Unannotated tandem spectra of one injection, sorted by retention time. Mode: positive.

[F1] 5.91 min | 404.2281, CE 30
{225.300, 43} | {196.471, 37} | {88.112, 100} | {59.060, 38} | {52.863, 36}

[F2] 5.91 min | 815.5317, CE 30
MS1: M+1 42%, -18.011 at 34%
{186.078, 7} | {185.077, 14} | {184.073, 100} | {125.000, 3} | {86.096, 5}

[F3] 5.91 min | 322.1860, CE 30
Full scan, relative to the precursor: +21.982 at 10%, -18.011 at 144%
{270.008, 100} | {57.033, 81}

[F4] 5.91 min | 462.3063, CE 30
{102.128, 43} | {101.060, 38} | {88.112, 100} | {78.080, 42}

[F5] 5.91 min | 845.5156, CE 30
{662.484, 8} | {661.477, 3} | {185.076, 8} | {184.073, 100} | {184.052, 4}

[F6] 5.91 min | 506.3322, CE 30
{272.738, 33} | {162.737, 33} | {97.065, 41} | {88.112, 100} | {79.401, 28} | {59.332, 31} | {54.231, 32}

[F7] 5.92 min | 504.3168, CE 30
{420.795, 46} | {364.026, 42} | {174.966, 39} | {113.059, 38} | {88.112, 100}

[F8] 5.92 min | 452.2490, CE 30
{239.151, 90} | {162.314, 59} | {104.522, 65} | {91.078, 61} | {89.059, 100} | {62.763, 58}

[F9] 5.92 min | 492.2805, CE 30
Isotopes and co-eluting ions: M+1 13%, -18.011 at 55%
{225.149, 44} | {175.983, 44} | {133.144, 46} | {126.039, 43} | {102.128, 100} | {97.065, 42}

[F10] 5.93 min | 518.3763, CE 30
{201.547, 99} | {115.709, 100} | {82.970, 90} | {72.871, 87} | {72.708, 100} | {69.085, 94} | {59.030, 85}

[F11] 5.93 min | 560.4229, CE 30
{105.715, 34} | {88.112, 100} | {74.386, 34} | {72.416, 30}

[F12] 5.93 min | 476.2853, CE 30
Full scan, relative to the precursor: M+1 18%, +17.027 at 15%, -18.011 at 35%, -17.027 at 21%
{234.975, 90} | {156.834, 90} | {150.034, 92} | {88.112, 100} | {59.060, 82}

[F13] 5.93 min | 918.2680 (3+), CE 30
{1718.097, 5} | {1435.916, 8} | {1434.921, 5} | {1285.312, 7} | {1284.821, 7} | {1152.743, 7} | {1151.740, 10} | {1143.742, 7} | {1143.230, 8} | {1133.722, 5} | {918.272, 100} | {869.558, 6} | {868.558, 5} | {850.555, 5} | {817.878, 9} | {817.202, 9} | {790.844, 6} | {790.191, 6} | {760.000, 10} | {759.507, 8} | {723.476, 5} | {658.947, 8} | {618.408, 13} | {617.907, 11} | {568.365, 9} | {517.860, 5} | {517.357, 10} | {485.287, 9} | {476.821, 6} | {476.320, 10} | {467.817, 5} | {385.268, 10} | {367.259, 7} | {285.183, 9} | {284.185, 11} | {202.108, 13}

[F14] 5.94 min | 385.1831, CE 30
{109.064, 100} | {97.065, 84} | {88.112, 72}

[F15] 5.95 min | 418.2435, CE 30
{305.270, 51} | {126.073, 52} | {102.128, 56} | {88.112, 100} | {70.083, 47}

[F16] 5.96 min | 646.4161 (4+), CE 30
{1449.045, 6} | {916.571, 8} | {768.470, 9} | {762.487, 12} | {728.792, 6} | {717.960, 9} | {646.416, 100} | {599.383, 5} | {593.140, 7} | {592.885, 8} | {592.635, 8} | {585.375, 7} | {571.119, 8} | {568.362, 7} | {563.695, 5} | {545.688, 6} | {533.333, 6} | {507.004, 6} | {506.668, 5} | {485.287, 12} | {476.316, 7} | {432.788, 7} | {392.245, 11} | {335.232, 8} | {334.727, 26} | {285.184, 10} | {284.187, 13} | {234.179, 7} | {216.124, 20} | {202.108, 21}

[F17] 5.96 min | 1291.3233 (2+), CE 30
{2400.436, 11} | {2399.497, 11} | {2286.438, 8} | {2285.439, 8} | {1719.056, 8} | {1435.894, 8} | {1335.787, 8} | {1293.330, 23} | {1292.830, 100} | {1185.256, 12} | {1184.761, 13} | {1141.745, 12} | {1043.178, 13} | {999.654, 9} | {851.550, 8} | {801.035, 12} | {782.482, 11} | {768.467, 11} | {668.447, 11} | {650.442, 7} | {581.376, 9} | {568.360, 15} | {567.364, 11} | {499.303, 16} | {485.287, 12} | {467.351, 12} | {385.269, 26} | {367.259, 17} | {302.198, 8} | {298.202, 21} | {286.183, 8} | {285.180, 31} | {284.186, 14} | {216.123, 51} | {202.107, 25} | {184.170, 15}

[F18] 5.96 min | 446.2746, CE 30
{380.953, 46} | {244.871, 43} | {88.112, 100} | {59.060, 48}

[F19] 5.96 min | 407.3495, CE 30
{407.351, 100} | {241.349, 39} | {234.518, 45} | {231.407, 46} | {221.771, 41} | {142.577, 41} | {68.431, 38} | {62.372, 45}

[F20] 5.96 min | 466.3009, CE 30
{178.962, 89} | {131.416, 95} | {63.428, 100} | {60.935, 78} | {50.338, 100}

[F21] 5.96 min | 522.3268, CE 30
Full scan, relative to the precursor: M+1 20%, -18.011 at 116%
{514.138, 100} | {451.073, 84} | {297.378, 90} | {167.972, 91} | {75.316, 94}

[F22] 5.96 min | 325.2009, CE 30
{322.346, 100} | {145.687, 98} | {121.101, 93} | {111.054, 80} | {104.226, 93} | {79.451, 76} | {57.417, 81} | {57.411, 77}

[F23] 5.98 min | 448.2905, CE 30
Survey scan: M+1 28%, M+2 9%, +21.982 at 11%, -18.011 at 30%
{338.210, 34} | {228.098, 33} | {161.196, 29} | {99.044, 38} | {97.065, 42} | {88.112, 100}

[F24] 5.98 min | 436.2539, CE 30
{378.999, 14} | {167.034, 26} | {149.023, 100} | {99.044, 16} | {71.085, 21}

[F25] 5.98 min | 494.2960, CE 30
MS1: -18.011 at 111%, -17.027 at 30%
{325.946, 79} | {313.722, 73} | {136.461, 75} | {99.044, 100} | {52.734, 80}

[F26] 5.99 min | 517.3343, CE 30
{467.382, 39} | {449.664, 41} | {202.107, 62} | {146.878, 41} | {123.117, 81} | {59.060, 100}

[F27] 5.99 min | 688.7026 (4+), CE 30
{1002.416, 13} | {856.876, 13} | {769.097, 13} | {688.703, 100} | {601.398, 17} | {476.312, 11} | {334.728, 18} | {284.187, 13} | {225.393, 10} | {205.820, 11}

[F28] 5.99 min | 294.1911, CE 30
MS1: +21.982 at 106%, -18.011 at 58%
{103.406, 96} | {94.597, 93} | {90.277, 91} | {54.297, 100}

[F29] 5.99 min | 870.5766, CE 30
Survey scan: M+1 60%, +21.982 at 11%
{687.491, 3} | {185.077, 4} | {184.073, 100} | {184.052, 5}

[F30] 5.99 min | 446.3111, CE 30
{326.893, 32} | {103.976, 30} | {102.128, 36} | {88.112, 100} | {77.959, 37} | {69.000, 36}

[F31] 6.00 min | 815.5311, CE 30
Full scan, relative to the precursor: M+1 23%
{186.078, 9} | {185.077, 16} | {184.073, 100} | {124.999, 3} | {86.096, 4}

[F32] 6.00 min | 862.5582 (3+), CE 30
{862.552, 9} | {216.123, 4} | {184.073, 100}

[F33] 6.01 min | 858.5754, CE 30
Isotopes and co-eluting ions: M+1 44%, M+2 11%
{800.525, 4} | {184.073, 100}

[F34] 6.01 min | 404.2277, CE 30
{376.715, 47} | {326.154, 50} | {186.048, 44} | {88.112, 100} | {55.054, 48} | {50.981, 40}

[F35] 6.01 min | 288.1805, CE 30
{256.516, 16} | {227.203, 24} | {106.086, 100} | {88.076, 58} | {76.156, 18}

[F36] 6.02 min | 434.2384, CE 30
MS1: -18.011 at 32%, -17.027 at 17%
{88.112, 100} | {55.614, 55} | {51.582, 52} | {51.337, 51} | {51.297, 55}

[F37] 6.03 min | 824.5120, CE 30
{765.433, 3} | {641.443, 16} | {640.440, 7} | {185.077, 3} | {184.073, 100} | {146.981, 12}

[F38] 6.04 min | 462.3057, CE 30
{426.874, 87} | {123.080, 77} | {102.128, 100} | {88.112, 100}

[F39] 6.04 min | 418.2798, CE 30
{181.322, 79} | {142.142, 80} | {118.231, 76} | {88.112, 100} | {58.322, 89}

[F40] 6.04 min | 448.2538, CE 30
{318.149, 38} | {231.547, 31} | {88.112, 100} | {65.886, 28}

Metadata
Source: Caenorhabditis elegans
Acquired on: Thermo Orbitrap ID-X Tribrid
Study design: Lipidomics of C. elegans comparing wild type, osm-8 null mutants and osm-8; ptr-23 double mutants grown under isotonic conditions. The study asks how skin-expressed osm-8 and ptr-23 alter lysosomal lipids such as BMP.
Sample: genotype: wild type; medium: NGM plates with OP50, 51 mM NaCl; method: positive mode lipidomics, C18; material: whole worms (day 1 adults); time: day 1 adult
Data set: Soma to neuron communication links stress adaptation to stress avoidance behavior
